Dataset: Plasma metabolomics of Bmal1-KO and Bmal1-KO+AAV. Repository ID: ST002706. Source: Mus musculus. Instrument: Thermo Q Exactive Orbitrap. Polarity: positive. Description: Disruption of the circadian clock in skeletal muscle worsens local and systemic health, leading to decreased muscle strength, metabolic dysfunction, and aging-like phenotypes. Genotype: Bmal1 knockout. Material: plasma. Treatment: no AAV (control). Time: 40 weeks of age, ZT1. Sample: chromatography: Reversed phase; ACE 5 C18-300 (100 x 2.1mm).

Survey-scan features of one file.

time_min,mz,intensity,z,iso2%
7.22,159.076,1.9e5,-,-
7.26,194.078,1.7e5,1,-
7.26,217.154,1.4e5,1,-
7.27,172.096,3.2e5,1,-
7.29,166.086,1.4e5,1,-
7.29,261.144,5.4e5,1,-
7.31,255.133,1.7e5,1,-
7.31,237.123,1.3e5,1,13
7.31,158.081,1.1e5,-,-
7.31,231.170,1.2e5,-,-
7.33,171.065,2.1e5,1,-
7.33,121.028,4.7e5,1,-
7.34,196.060,2.9e5,1,-
7.35,336.154,1.4e5,1,-
7.37,203.052,4.1e5,-,-
7.37,104.107,1.6e5,-,-
7.37,166.086,1.6e5,-,-
7.38,139.039,1.2e5,-,-
7.42,158.117,3.4e5,1,-
7.42,214.050,1.8e5,1,-
7.42,174.058,1.6e5,-,-
7.42,150.059,1.2e5,-,-
7.43,144.065,3.5e5,1,37
7.43,132.044,1.3e5,1,-
7.44,229.154,1.6e5,1,-
7.46,76.040,2.0e5,-,-
7.46,182.078,2.0e5,-,-
7.47,127.039,2.8e5,1,-
7.48,192.138,5.2e5,1,-
7.48,203.052,1.2e5,-,-
7.48,300.201,5.4e5,1,-
7.48,283.174,4.0e5,1,-
7.48,305.156,3.0e5,1,5
7.48,328.232,2.4e5,1,-
7.49,168.065,4.6e5,1,-
7.49,122.547,2.3e5,-,-
7.49,254.135,1.4e5,1,-
7.50,230.102,1.1e5,-,-
7.51,218.066,1.6e5,1,-
7.51,102.091,1.4e5,-,-
7.53,122.547,2.9e5,-,-
7.53,100.033,1.0e5,-,-
7.56,360.201,1.2e5,1,-
7.56,175.053,5.0e5,1,-
7.56,122.547,4.2e5,-,-
7.56,112.018,1.5e5,-,-
7.56,95.044,1.3e5,-,-
7.57,367.149,2.3e5,1,-
7.57,370.168,1.3e5,1,-
7.57,254.135,6.6e5,1,-
7.57,85.029,1.3e5,-,-
7.58,264.126,2.0e5,1,-
7.59,203.052,3.8e5,-,-
7.59,166.086,1.9e5,-,-
7.59,104.107,1.5e5,-,-
7.59,132.077,1.1e5,-,-
7.59,239.054,1.2e5,1,-
7.61,189.112,4.2e5,1,-
7.61,229.104,1.8e5,-,-
7.61,229.114,1.0e5,1,-
7.62,203.052,7.4e5,-,-
7.62,90.977,3.7e5,-,-
7.62,104.107,2.2e5,-,-
7.62,166.086,1.8e5,-,-
7.63,181.060,1.4e5,-,-
7.63,206.044,1.3e5,-,-
7.64,140.528,3.0e5,-,-
7.64,166.086,2.6e5,-,-
7.64,152.036,2.4e5,-,-
7.64,104.107,2.0e5,-,-
7.64,150.055,1.1e5,-,-
7.65,137.060,1.2e5,-,-
7.69,122.547,2.5e5,-,-
7.69,197.128,2.4e5,1,-
7.70,281.099,1.2e5,1,-
7.70,344.227,5.8e5,1,-
7.70,241.106,2.9e5,1,-
7.70,327.200,2.0e5,1,-
7.70,349.182,1.5e5,1,-
7.70,222.079,1.2e5,-,-
7.71,81.521,2.1e5,-,-
7.71,155.070,3.0e5,1,-
7.71,339.104,1.8e5,1,-
7.72,229.016,1.3e5,-,-
7.73,183.011,1.1e5,-,-
7.76,224.091,4.0e5,1,5
7.77,257.146,1.3e5,-,-
7.77,190.107,5.3e5,-,-
7.77,212.089,1.2e5,-,-
7.77,111.519,1.0e5,-,-
7.77,211.093,1.0e5,-,-
7.77,115.075,8.8e5,1,-
7.77,143.039,4.6e5,-,-
7.77,144.102,1.9e5,-,-
7.77,91.028,1.6e5,-,-
7.78,75.030,2.6e5,-,-
7.78,145.035,2.3e5,-,-
7.78,437.205,1.5e5,-,-
7.78,229.091,1.1e5,-,-
7.78,261.123,2.6e5,-,-
